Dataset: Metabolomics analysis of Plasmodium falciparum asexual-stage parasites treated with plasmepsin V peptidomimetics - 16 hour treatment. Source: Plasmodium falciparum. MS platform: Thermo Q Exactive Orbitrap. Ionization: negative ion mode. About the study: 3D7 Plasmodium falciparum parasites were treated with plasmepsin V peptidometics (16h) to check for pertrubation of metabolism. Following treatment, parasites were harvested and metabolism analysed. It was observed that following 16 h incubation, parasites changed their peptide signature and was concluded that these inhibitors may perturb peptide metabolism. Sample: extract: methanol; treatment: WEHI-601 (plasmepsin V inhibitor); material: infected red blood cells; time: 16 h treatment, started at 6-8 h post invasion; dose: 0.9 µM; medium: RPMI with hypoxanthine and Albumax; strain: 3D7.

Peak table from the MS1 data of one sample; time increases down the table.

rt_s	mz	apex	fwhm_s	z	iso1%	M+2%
5	723.459	5.8e4	8	-	-	-
7	878.211	6.6e4	9	-	-	-
10	652.816	7.1e4	9	-	-	-
11	1049.985	9.7e4	7	-	-	-
12	754.421	5.9e4	5	-	-	-
12	917.728	5.1e4	5	-	-	-
14	727.780	7.7e4	9	-	-	-
14	951.198	6.2e4	4	-	-	-
14	803.074	5.3e4	9	-	-	-
15	684.110	5.3e4	5	-	-	-
15	630.834	5.3e4	11	-	-	-
15	752.768	5.0e4	6	-	-	-
16	738.112	5.8e4	9	-	-	-
16	1120.635	5.5e4	24	-	-	-
17	1015.678	5.6e4	8	-	-	-
18	100.979	5.7e4	23	-	-	-
18	1085.308	5.3e4	7	-	-	-
18	904.764	4.7e4	17	-	-	-
19	895.374	8.2e4	4	-	-	-
19	730.787	7.2e4	10	-	-	-
19	213.186	4.5e4	4	-	-	-
20	1037.655	6.9e4	17	-	-	-
20	724.775	6.9e4	22	-	-	-
20	516.334	4.9e4	12	-	-	-
21	800.772	9.0e4	12	-	-	-
22	717.447	6.4e4	9	-	-	-
23	652.819	6.2e4	10	-	-	-
24	961.692	5.1e4	17	-	-	-
26	188.911	4.8e4	22	-	-	-
27	206.047	5.4e4	11	-	-	-
27	100.974	4.7e4	7	-	-	-
28	661.454	8.9e4	4	-	-	-
28	792.745	5.2e4	10	-	-	-
28	906.737	5.1e4	7	-	-	-
29	684.109	5.2e4	8	-	-	-
29	789.785	4.6e4	10	-	-	-
29	803.745	4.6e4	11	-	-	-
30	648.119	8.7e4	5	-	-	-
30	984.176	7.0e4	27	-	-	-
30	754.420	5.3e4	9	-	-	-
30	1037.156	4.7e4	6	-	-	-
30	682.124	4.6e4	16	-	-	-
30	122.957	4.5e4	6	-	-	-
31	767.750	6.2e4	10	-	-	-
31	820.783	5.7e4	10	-	-	-
32	652.814	8.5e4	3	-	-	-
32	125.900	6.5e4	12	-	-	-
32	809.790	4.9e4	13	-	-	-
33	758.778	9.9e4	14	-	-	-
33	325.904	7.9e4	9	-	-	-
33	420.877	5.4e4	5	-	-	-
33	273.925	5.4e4	8	-	-	-
34	895.368	9.5e4	12	-	-	-
34	228.908	6.3e4	14	-	-	-
35	1116.638	7.2e4	14	-	-	-
35	723.460	6.2e4	8	-	-	-
35	122.958	5.3e4	10	-	-	-
37	817.399	6.5e4	9	-	-	-
37	719.096	5.1e4	8	-	-	-
38	939.710	8.3e4	6	-	-	-
38	1049.984	7.9e4	14	-	-	-
38	548.825	7.1e4	7	-	-	-
38	898.711	5.3e4	11	-	-	-
38	121.030	4.7e4	5	-	-	-
38	948.729	4.3e4	6	-	-	-
39	655.290	6.3e4	18	-	-	-
39	100.979	5.8e4	10	-	-	-
39	853.757	4.9e4	17	-	-	-
39	130.087	4.9e4	10	-	-	-
39	486.855	4.5e4	5	-	-	-
40	1056.652	6.9e4	16	-	-	-
40	739.762	6.9e4	13	-	-	-
40	951.195	5.0e4	36	-	-	-
40	1071.978	4.9e4	10	-	-	-
41	652.790	8.3e4	11	-	-	-
41	825.062	5.4e4	14	-	-	-
42	504.860	4.5e4	4	-	-	-
43	188.906	5.1e4	15	-	-	-
43	878.710	4.7e4	7	-	-	-
43	917.726	4.6e4	6	-	-	-
44	686.281	8.8e4	16	-	-	-
45	100.978	6.1e4	12	-	-	-
45	683.820	6.1e4	7	-	-	-
45	420.877	5.3e4	6	-	-	-
45	852.723	4.5e4	20	-	-	-
45	838.396	4.4e4	15	-	-	-
46	758.766	8.3e4	6	-	-	-
46	122.958	6.5e4	13	-	-	-
47	736.798	1.1e5	23	-	-	-
47	188.963	4.8e4	11	-	-	-
47	312.172	4.7e4	7	-	-	-
47	875.740	4.5e4	20	-	-	-
48	630.835	5.6e4	6	-	-	-
48	711.435	5.1e4	22	-	-	-
48	684.110	5.1e4	6	-	-	-
48	1037.157	5.0e4	14	-	-	-
49	560.818	5.3e4	14	-	-	-
49	689.451	5.2e4	7	-	-	-
49	228.894	4.8e4	11	-	-	-
49	602.309	4.5e4	7	-	-	-
50	1116.640	7.2e4	14	-	-	-
50	188.911	7.1e4	13	-	-	-
50	100.975	5.1e4	13	-	-	-
50	898.707	4.8e4	12	-	-	-
50	122.953	4.4e4	11	-	-	-
51	792.244	9.7e4	14	-	-	-
51	228.969	7.3e4	18	-	-	-
51	125.900	6.9e4	25	-	-	-
51	100.997	5.7e4	10	-	-	-
52	284.268	6.6e4	18	-	-	-
52	762.486	6.6e4	4	-	-	-
52	860.384	4.7e4	8	-	-	-
53	845.230	8.6e4	13	-	-	-
53	686.782	7.8e4	8	-	-	-
53	661.452	6.3e4	6	-	-	-
53	732.762	4.9e4	8	-	-	-
54	702.794	7.5e4	8	-	-	-
54	580.815	6.7e4	42	-	-	-
54	288.157	5.0e4	5	-	-	-
55	171.139	8.0e4	17	-	-	-
55	188.916	6.1e4	12	-	-	-
55	122.977	6.0e4	10	-	-	-
56	992.688	6.2e4	15	-	-	-
56	732.429	5.6e4	10	-	-	-
57	864.734	1.0e5	19	-	-	-
57	822.754	7.6e4	17	-	-	-
57	966.014	6.9e4	14	-	-	-
58	188.954	7.1e4	32	-	-	-
60	739.762	8.5e4	16	-	-	-
60	789.785	4.7e4	25	-	-	-
61	652.792	7.4e4	9	-	-	-
61	939.704	5.6e4	7	-	-	-
62	758.778	8.0e4	5	-	-	-
62	984.175	6.2e4	8	-	-	-
62	633.798	5.0e4	27	-	-	-
63	838.061	1.4e5	18	-	-	-
63	686.281	1.1e5	15	-	-	-
63	886.728	1.1e5	18	-	-	-
63	895.370	9.3e4	10	-	-	-
63	746.754	7.4e4	6	-	-	-
63	811.763	6.5e4	17	-	-	-
63	1085.308	6.5e4	5	-	-	-
63	1037.155	6.4e4	7	2	78	-
63	959.722	4.4e4	5	-	-	-
64	931.193	7.6e4	5	-	-	-
64	909.714	5.1e4	6	-	-	-
65	188.907	6.6e4	17	-	-	-
65	124.002	4.8e4	5	-	-	-
66	100.979	7.6e4	11	-	-	-
66	103.413	4.7e4	36	-	-	-
66	951.196	4.6e4	14	-	-	-
67	825.229	6.8e4	6	-	-	-
67	122.958	6.2e4	11	-	-	-
67	599.833	6.1e4	10	-	-	-
67	129.056	5.5e4	4	-	-	-
68	792.746	6.0e4	11	-	-	-
68	711.434	4.9e4	8	-	-	-
68	1015.677	4.7e4	8	-	-	-
69	705.800	1.0e5	25	-	-	-
69	800.773	8.9e4	5	-	-	-
69	547.828	5.8e4	8	-	-	-
69	944.024	8.9e4	16	-	-	-
69	548.826	5.4e4	14	-	-	-
70	663.807	1.3e5	36	-	-	-
70	1056.655	6.7e4	9	-	-	-
70	878.711	4.8e4	10	-	-	-
71	1071.978	7.0e4	25	-	-	-
71	898.710	5.1e4	11	-	-	-
72	239.140	5.6e4	6	-	-	-
72	774.749	5.1e4	3	-	-	-
73	188.957	1.1e5	65	-	-	-
73	682.126	4.8e4	11	-	-	-
74	716.791	1.2e5	6	-	-	-
74	652.790	7.3e4	18	-	-	-
74	193.050	5.9e4	7	-	-	-
74	782.079	5.7e4	14	-	-	-
74	1085.311	4.6e4	7	-	-	-
74	220.147	4.6e4	13	-	-	-
75	495.293	1.0e5	25	-	-	-
75	188.916	6.8e4	22	-	-	-
75	684.112	4.7e4	12	-	-	-
76	754.421	5.7e4	13	-	-	-
76	144.111	4.5e4	6	-	-	-
77	206.047	7.8e4	12	-	-	-
77	185.112	5.9e4	5	-	-	-
77	188.972	5.6e4	16	-	-	-
77	1037.661	5.5e4	5	-	-	-
78	141.982	7.3e4	5	-	-	-
78	666.782	6.7e4	11	-	-	-
79	736.799	9.0e4	13	-	-	-
79	420.877	7.4e4	13	-	-	-
79	783.464	7.1e4	5	-	-	-
79	485.853	6.7e4	15	-	-	-
79	853.756	5.5e4	16	-	-	-
80	188.968	7.4e4	8	-	-	-
80	724.775	7.1e4	13	-	-	-
80	898.711	5.8e4	8	-	-	-
81	813.736	1.1e5	27	-	-	-
81	188.925	8.6e4	44	-	-	-
81	860.384	7.8e4	5	-	-	-
